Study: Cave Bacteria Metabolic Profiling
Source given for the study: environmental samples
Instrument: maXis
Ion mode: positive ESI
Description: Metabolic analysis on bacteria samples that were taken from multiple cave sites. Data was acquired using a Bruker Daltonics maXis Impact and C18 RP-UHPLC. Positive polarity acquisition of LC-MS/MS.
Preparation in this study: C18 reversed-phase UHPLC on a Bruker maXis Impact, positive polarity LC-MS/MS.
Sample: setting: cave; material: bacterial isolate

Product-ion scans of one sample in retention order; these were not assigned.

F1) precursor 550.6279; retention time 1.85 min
mz,intensity
203.103,100
136.076,59
159.076,11
366.167,7
204.105,6
259.108,6
231.113,6
187.072,6
137.079,4

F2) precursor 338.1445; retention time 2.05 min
mz,intensity
110.071,100
155.093,49
323.144,39
266.124,38
288.109,35
305.133,29
181.060,29
245.076,28
130.050,28
217.081,25

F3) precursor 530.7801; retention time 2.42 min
mz,intensity
240.134,100
169.097,79
156.077,72
311.170,62
143.081,50
141.102,43
466.239,41
227.112,37
382.209,29
244.129,29

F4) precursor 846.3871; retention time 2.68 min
mz,intensity
392.181,100
245.115,45
393.184,20
215.139,11
217.134,9
246.118,5

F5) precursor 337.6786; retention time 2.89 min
mz,intensity
244.129,100
143.118,82
130.050,68
233.129,67
147.076,61
136.076,60
227.103,30
261.123,17
84.044,15
245.131,11

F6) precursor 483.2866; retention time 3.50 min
mz,intensity
215.139,100
183.149,30
211.144,23
308.197,17
216.141,11
195.113,10
391.232,8
126.055,8
409.242,7
230.114,7

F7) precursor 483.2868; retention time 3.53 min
mz,intensity
215.139,100
183.150,32
211.144,27
308.196,17
391.234,15
195.113,10
409.244,10
216.142,10
294.180,9
230.114,8

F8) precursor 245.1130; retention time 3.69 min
mz,intensity
172.086,100
120.081,98
198.066,96
174.127,89
243.087,53
216.076,36
103.054,35
170.072,34
154.071,27
130.064,26

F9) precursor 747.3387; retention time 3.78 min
mz,intensity
244.166,100
747.339,74
357.111,32
147.113,13
226.155,12
245.169,12
129.103,8
229.153,6
358.115,6
217.132,6

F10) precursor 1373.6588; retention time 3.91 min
mz,intensity
440.250,100
934.416,100
1373.658,89
935.418,49
229.154,48
212.103,27
441.252,24
821.329,22
916.401,20
1145.511,18

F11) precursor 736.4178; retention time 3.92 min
mz,intensity
213.123,100
257.128,48
201.139,35
621.337,20
229.134,20
349.222,13
411.202,13
214.126,12
183.149,10
132.080,9

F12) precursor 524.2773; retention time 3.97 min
mz,intensity
474.742,100
169.133,99
197.128,54
475.243,51
217.134,45
426.215,43
508.247,40
245.127,39
229.153,37
480.258,33

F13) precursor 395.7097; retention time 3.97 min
mz,intensity
136.075,100
217.134,92
245.128,56
233.128,51
120.081,50
261.122,44
155.082,34
229.156,33
252.144,16
116.073,16

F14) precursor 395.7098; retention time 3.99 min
mz,intensity
217.133,100
136.076,84
245.128,54
233.128,44
229.154,33
155.082,32
120.082,29
110.071,28
261.124,27
252.148,23

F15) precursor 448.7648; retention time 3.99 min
mz,intensity
120.081,100
116.071,97
217.134,81
245.130,45
342.182,43
110.070,40
171.151,39
227.102,39
126.055,35
427.269,31

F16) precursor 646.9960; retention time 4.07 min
mz,intensity
428.212,100
266.123,54
331.159,47
278.148,46
226.117,44
244.130,39
229.154,39
120.081,38
183.148,37
363.175,33

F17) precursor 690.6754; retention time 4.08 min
mz,intensity
428.213,100
331.159,58
226.118,36
278.150,33
229.154,32
195.113,32
323.171,30
269.105,29
429.215,28
216.097,27

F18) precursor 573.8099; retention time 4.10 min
mz,intensity
474.741,100
171.149,90
475.243,57
199.143,53
426.213,41
229.154,34
217.132,31
475.741,24
245.124,23
425.206,21

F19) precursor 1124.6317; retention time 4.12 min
mz,intensity
926.496,100
1124.631,89
781.457,51
927.498,44
583.322,39
782.460,24
584.324,16
827.430,16
455.262,14
344.179,12

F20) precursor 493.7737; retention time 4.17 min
mz,intensity
136.076,100
116.071,82
155.082,67
183.150,53
217.136,52
337.225,50
235.145,43
245.131,37
365.220,35
399.204,34

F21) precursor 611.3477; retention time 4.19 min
mz,intensity
245.114,100
197.129,39
169.134,28
296.196,25
342.181,24
583.323,18
455.264,18
395.265,12
246.117,12
120.081,11

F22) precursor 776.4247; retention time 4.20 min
mz,intensity
245.113,100
583.324,28
230.113,23
296.195,23
725.416,18
342.178,18
244.127,14
246.117,14
455.264,13
197.128,12

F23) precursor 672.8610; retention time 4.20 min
mz,intensity
473.274,100
474.279,37
229.153,29
197.127,27
376.222,27
199.108,25
120.081,24
280.166,21
171.112,21
245.121,20

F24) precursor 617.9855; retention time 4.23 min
mz,intensity
540.007,100
244.129,88
341.182,64
477.988,41
393.970,40
558.016,32
266.125,29
147.077,25
342.180,24
278.151,23

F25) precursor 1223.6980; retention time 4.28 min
mz,intensity
1223.700,100
926.497,98
880.525,59
583.323,58
927.499,50
881.530,33
584.325,20
752.468,19
455.265,17
472.239,16

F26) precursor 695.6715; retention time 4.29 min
mz,intensity
428.213,100
226.116,48
331.161,43
278.148,41
215.137,41
120.080,38
211.143,34
213.124,34
227.104,32
230.114,32

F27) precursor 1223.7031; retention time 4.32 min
mz,intensity
926.500,100
1223.698,75
583.319,71
881.532,52
880.535,50
927.503,50
584.321,44
1221.688,40
342.182,40
233.128,33

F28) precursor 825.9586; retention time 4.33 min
mz,intensity
344.181,100
583.324,44
227.102,43
230.114,32
725.418,30
197.128,23
296.197,22
199.108,21
707.407,20
331.160,20

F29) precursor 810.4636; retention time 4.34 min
mz,intensity
360.191,100
263.138,36
361.195,19
638.346,8
228.132,6
126.054,6
200.139,6
264.143,5
308.198,5
620.340,4

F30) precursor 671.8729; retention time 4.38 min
mz,intensity
197.129,100
169.133,78
296.196,52
395.265,27
183.149,26
473.274,23
344.181,21
229.153,21
227.103,19
217.134,18

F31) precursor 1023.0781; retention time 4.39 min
mz,intensity
360.191,100
263.139,23
361.194,23
653.363,13
340.160,7
362.198,6
226.118,6
453.245,6
638.348,6
635.355,5

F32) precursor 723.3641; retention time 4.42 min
mz,intensity
527.284,100
205.117,100
120.081,82
183.148,82
229.155,76
245.115,71
244.129,69
217.131,68
215.136,58
230.111,56

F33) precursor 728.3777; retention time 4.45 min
mz,intensity
245.113,100
527.281,52
169.132,44
409.205,42
381.216,41
205.118,40
296.200,38
195.114,35
211.143,34
583.323,33

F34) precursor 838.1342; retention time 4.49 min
mz,intensity
245.114,100
583.323,26
455.263,16
453.245,15
342.180,15
340.161,14
653.361,13
226.118,13
827.427,12
246.116,11

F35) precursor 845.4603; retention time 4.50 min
mz,intensity
843.400,100
245.113,44
583.322,12
340.160,9
453.244,9
173.130,9
226.119,8
771.417,8
653.359,7
425.248,7

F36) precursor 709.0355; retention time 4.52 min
mz,intensity
200.140,100
183.148,65
183.111,59
201.123,49
229.154,47
245.118,34
632.998,33
211.145,29
244.129,28
428.220,24

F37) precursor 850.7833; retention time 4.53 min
mz,intensity
245.113,100
340.161,43
173.131,36
226.118,36
229.154,28
227.100,25
344.180,25
198.123,24
583.326,24
653.383,22

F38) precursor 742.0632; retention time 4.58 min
mz,intensity
200.139,100
183.150,23
155.119,18
229.155,16
183.113,15
211.145,13
666.687,12
228.133,11
245.121,10
666.015,10

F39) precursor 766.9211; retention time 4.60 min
mz,intensity
409.207,100
508.274,82
344.181,75
381.211,75
583.321,70
169.134,55
227.103,48
310.140,38
410.213,37
455.267,37

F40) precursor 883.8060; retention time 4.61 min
mz,intensity
340.162,100
344.180,100
453.245,65
226.119,60
173.128,41
227.104,34
653.354,32
583.322,28
425.251,26
183.149,25

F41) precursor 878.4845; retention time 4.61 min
mz,intensity
344.181,100
340.160,63
227.101,51
226.118,34
453.244,34
653.367,30
199.109,25
197.129,25
583.319,24
173.129,23

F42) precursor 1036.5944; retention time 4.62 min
mz,intensity
344.182,100
583.323,37
227.105,26
345.184,25
926.492,20
199.107,19
927.499,13
584.323,12
455.264,12
229.117,10

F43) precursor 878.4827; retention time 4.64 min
mz,intensity
344.180,100
226.119,42
227.102,42
230.113,33
583.324,31
245.114,30
455.258,28
345.184,27
326.209,27
340.161,25

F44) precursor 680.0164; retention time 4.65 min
mz,intensity
527.280,100
323.171,82
120.080,75
363.176,67
266.123,66
528.280,55
245.114,54
118.086,53
195.112,52
278.148,51

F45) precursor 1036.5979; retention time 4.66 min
mz,intensity
344.181,100
583.325,36
227.103,34
926.496,27
345.183,22
584.324,20
455.263,18
638.345,16
229.120,15
342.175,12

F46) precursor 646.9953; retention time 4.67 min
mz,intensity
428.212,100
331.158,81
120.080,68
226.119,64
266.125,58
296.160,51
278.151,49
212.139,38
195.111,37
616.830,37

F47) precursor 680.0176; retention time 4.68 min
mz,intensity
278.152,100
527.278,98
327.140,91
226.117,82
296.161,73
323.174,71
183.149,70
419.718,69
420.229,69
266.126,68

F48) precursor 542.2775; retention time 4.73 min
mz,intensity
213.086,100
183.150,95
337.222,83
116.070,75
136.075,70
155.081,67
245.127,61
229.151,61
284.160,47
120.080,45

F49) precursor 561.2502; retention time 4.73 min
mz,intensity
561.249,100
441.213,73
525.258,59
525.760,52
441.717,39
526.260,36
498.728,35
442.220,34
394.702,31
394.190,29

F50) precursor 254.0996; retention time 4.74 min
mz,intensity
181.076,100
227.082,54
209.071,29
154.066,12
182.079,11
228.085,8
110.070,6
167.057,5
81.049,5
210.076,4

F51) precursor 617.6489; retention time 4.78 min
mz,intensity
244.129,100
540.003,75
341.182,68
477.991,31
363.176,31
235.121,30
393.968,30
573.314,25
120.079,24
110.070,22

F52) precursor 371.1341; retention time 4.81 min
mz,intensity
371.132,100
95.014,62
146.033,43
242.056,26
163.061,24
257.067,23
231.120,23
230.056,20
159.089,17
186.103,16

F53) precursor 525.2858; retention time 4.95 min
mz,intensity
525.288,100
346.164,10
139.105,9
214.092,9
336.169,9
197.123,9
276.135,9
137.117,8
167.083,8
122.027,8

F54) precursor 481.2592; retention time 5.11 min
mz,intensity
481.260,100
116.072,15
172.098,14
314.162,14
184.073,13
186.041,13
84.080,13
105.033,12
169.062,12
86.097,12

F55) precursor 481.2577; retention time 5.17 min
mz,intensity
481.263,100
120.081,12
105.033,11
479.204,10
254.102,9
280.136,9
146.067,8
213.131,8
411.170,8
415.166,8

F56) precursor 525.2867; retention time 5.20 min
mz,intensity
525.285,100
116.067,13
130.105,12
393.220,12
120.081,11
324.136,10
487.240,10
299.153,10
435.100,10
285.105,9

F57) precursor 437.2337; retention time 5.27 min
mz,intensity
437.236,100
233.193,37
280.143,28
110.072,24
234.195,20
266.123,20
102.060,19
238.149,18
86.097,17
179.071,16

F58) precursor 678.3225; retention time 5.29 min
mz,intensity
325.128,100
183.149,76
211.144,75
353.124,59
258.051,33
326.208,28
354.124,24
326.129,22
240.040,16
116.070,14

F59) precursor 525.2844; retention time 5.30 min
mz,intensity
525.285,100
341.240,13
250.162,12
167.062,9
155.007,9
129.102,9
455.350,9
101.074,9
262.127,9
322.396,9

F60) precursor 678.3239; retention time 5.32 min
mz,intensity
325.129,100
183.149,99
211.144,94
353.121,73
326.205,32
258.049,27
240.043,21
229.154,18
296.156,16
184.151,14

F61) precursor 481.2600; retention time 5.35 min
mz,intensity
481.262,100
161.099,18
188.074,14
266.124,10
309.222,10
346.672,10
401.474,9
331.214,8
130.069,8
338.241,8

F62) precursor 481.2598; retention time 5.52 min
mz,intensity
481.261,100
110.069,12
172.098,11
98.030,8
392.200,8
240.093,8
263.162,8
352.048,8
84.045,7
207.077,7

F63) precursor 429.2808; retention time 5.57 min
mz,intensity
429.281,100
130.088,10
387.233,9
388.234,8
76.909,8
418.673,7
363.121,7
84.083,7
322.064,7
197.059,7

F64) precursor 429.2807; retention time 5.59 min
mz,intensity
429.283,100
387.231,17
110.071,16
288.687,11
330.856,11
285.092,10
352.055,10
235.067,9
129.997,9
224.068,9

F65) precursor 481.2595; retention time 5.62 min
mz,intensity
481.262,100
172.100,11
192.020,9
188.083,9
207.191,9
363.655,9
269.007,8
80.952,8
291.111,8
406.240,8

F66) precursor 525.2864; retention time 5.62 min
mz,intensity
525.287,100
110.070,14
246.020,10
213.118,10
213.218,9
197.125,9
255.148,9
352.208,9
172.098,9
359.117,9

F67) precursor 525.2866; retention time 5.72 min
mz,intensity
525.286,100
239.055,10
311.069,9
274.199,8
260.998,8
171.079,7
307.977,7
412.954,7
119.037,7
158.934,7

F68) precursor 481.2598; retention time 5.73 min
mz,intensity
481.259,100
310.269,18
263.161,11
172.096,11
325.168,8
144.995,8
169.104,7
373.229,7
129.999,7
195.074,7

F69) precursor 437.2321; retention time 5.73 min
mz,intensity
437.235,100
189.124,15
391.264,11
247.106,10
276.188,10
212.102,9
278.986,9
351.042,9
347.189,9
193.973,9

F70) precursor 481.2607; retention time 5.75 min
mz,intensity
481.261,100
297.121,12
310.279,12
100.024,10
272.139,10
176.020,9
363.136,9
324.230,9
115.074,9
280.093,9

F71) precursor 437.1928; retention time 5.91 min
mz,intensity
437.193,100
212.091,6
110.071,3
112.009,3
281.151,3
303.118,3
136.074,2
172.092,2
380.165,2
133.065,2

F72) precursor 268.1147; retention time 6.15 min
mz,intensity
158.191,100
186.218,80
156.177,77
119.089,72
197.117,61
135.095,58
95.061,53
110.096,52
102.128,50
167.062,50

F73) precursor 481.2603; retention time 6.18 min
mz,intensity
481.260,100
172.097,16
101.958,10
254.105,9
372.818,8
184.072,8
235.087,8
101.068,8
96.121,7
323.146,7

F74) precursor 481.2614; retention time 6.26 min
mz,intensity
481.260,100
265.054,12
172.099,11
479.240,11
235.161,10
328.006,9
79.055,8
317.169,8
193.002,8
423.094,8

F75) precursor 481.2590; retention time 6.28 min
mz,intensity
481.260,100
254.100,30
311.256,13
172.094,12
97.099,10
312.258,8
226.112,8
227.075,8
331.069,7
252.267,7

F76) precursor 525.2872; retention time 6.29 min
mz,intensity
525.288,100
172.095,12
335.154,11
337.098,8
347.190,8
225.080,8
481.408,7
475.755,7
523.179,7
186.051,7

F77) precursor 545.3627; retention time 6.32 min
mz,intensity
545.364,100
335.152,20
323.156,13
353.162,12
303.142,8
138.113,8
268.116,8
83.095,8
359.162,8
279.085,8

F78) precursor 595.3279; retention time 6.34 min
mz,intensity
335.150,100
353.162,40
317.137,40
336.155,23
595.332,20
323.155,11
318.145,11
354.166,10
159.087,7
538.157,7

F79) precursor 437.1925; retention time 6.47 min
mz,intensity
437.192,100
175.116,26
112.087,19
172.097,15
105.072,15
116.070,12
395.174,12
422.335,12
322.667,11
413.912,11

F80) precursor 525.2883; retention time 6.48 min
mz,intensity
525.287,100
81.072,10
333.197,9
172.095,8
144.044,8
125.069,8
153.097,8
284.082,8
384.705,8
141.117,7

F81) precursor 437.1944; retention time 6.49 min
mz,intensity
437.193,100
175.120,25
199.996,14
87.044,13
234.899,13
254.282,13
293.142,13
101.072,12
283.995,12
135.003,12

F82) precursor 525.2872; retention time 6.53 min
mz,intensity
525.286,100
172.098,13
223.111,9
345.089,8
377.190,8
130.090,8
243.113,7
357.724,7
156.080,7
94.883,7

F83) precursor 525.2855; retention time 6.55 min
mz,intensity
525.288,100
299.149,12
523.269,11
347.204,10
172.097,10
356.098,7
138.909,7
150.833,6
186.108,6
98.975,6

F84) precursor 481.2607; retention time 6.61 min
mz,intensity
481.260,100
254.102,15
311.253,12
172.097,11
83.089,9
136.064,9
156.893,9
384.655,9
361.146,9
136.118,8

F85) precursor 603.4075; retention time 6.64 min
mz,intensity
603.404,100
213.101,9
562.355,8
133.070,8
242.036,8
349.126,8
199.075,7
260.987,7
387.146,7
521.730,7

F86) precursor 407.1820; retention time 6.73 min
mz,intensity
407.183,100
296.147,27
360.248,17
350.185,16
323.167,14
113.103,13
343.157,13
349.175,13
303.213,13
277.156,12

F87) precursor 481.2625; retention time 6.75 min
mz,intensity
481.261,100
172.098,24
164.921,11
263.199,9
184.074,9
91.058,8
361.694,8
140.068,7
328.197,7
129.999,7

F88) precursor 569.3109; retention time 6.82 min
mz,intensity
569.313,100
254.099,13
115.958,13
130.087,13
352.055,13
379.278,13
193.066,12
343.271,12
374.143,11
121.067,11

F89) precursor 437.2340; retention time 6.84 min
mz,intensity
437.234,100
172.096,16
371.200,13
243.048,13
357.187,11
405.171,9
407.306,9
191.079,8
222.156,8
274.173,8

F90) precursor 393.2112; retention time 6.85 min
mz,intensity
393.209,100
149.023,23
303.123,18
391.197,18
226.052,17
327.176,17
267.096,16
107.087,14
254.108,14
136.042,13

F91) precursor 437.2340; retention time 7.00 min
mz,intensity
437.234,100
212.093,10
218.936,8
289.093,8
198.011,8
132.992,8
201.060,7
391.236,7
123.041,7
164.927,7

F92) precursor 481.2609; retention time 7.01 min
mz,intensity
481.261,100
313.272,12
329.191,9
172.099,8
225.117,7
446.221,7
140.068,7
254.103,7
258.106,7
443.232,6

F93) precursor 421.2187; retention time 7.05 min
mz,intensity
421.219,100
349.197,8
109.050,6
211.029,6
249.110,6
167.016,6
158.079,6
304.686,6
185.047,6
395.213,5

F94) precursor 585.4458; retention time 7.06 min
mz,intensity
144.065,100
126.056,30
96.044,22
322.240,22
370.262,15
111.120,13
583.295,12
145.069,11
181.154,11
558.019,11

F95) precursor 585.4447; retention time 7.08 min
mz,intensity
144.065,100
126.055,45
96.046,34
322.239,27
110.025,21
145.072,20
323.245,20
198.192,19
325.218,17
98.060,16

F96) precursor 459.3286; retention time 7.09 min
mz,intensity
459.327,100
186.119,16
91.052,15
331.228,15
172.101,13
375.255,12
331.178,11
391.220,10
139.094,10
187.026,10

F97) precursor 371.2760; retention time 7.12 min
mz,intensity
371.275,100
109.102,18
283.262,14
91.052,13
313.190,11
327.228,11
63.028,11
107.087,11
172.097,10
199.108,10

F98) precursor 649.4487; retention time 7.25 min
mz,intensity
649.447,100
172.098,12
301.136,10
347.225,9
327.221,8
349.241,8
302.141,7
578.946,7
321.137,7
189.894,7

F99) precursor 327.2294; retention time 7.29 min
mz,intensity
327.231,100
283.205,14
325.216,13
125.072,13
115.095,12
106.086,12
107.085,12
246.160,12
168.086,11
247.865,11

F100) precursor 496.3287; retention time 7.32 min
mz,intensity
496.327,100
433.266,11
82.074,10
437.238,9
285.155,8
297.244,8
404.918,7
409.177,7
172.097,7
222.948,7
